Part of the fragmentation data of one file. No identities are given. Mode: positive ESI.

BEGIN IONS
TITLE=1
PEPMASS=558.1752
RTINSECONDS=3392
558.1752 100
END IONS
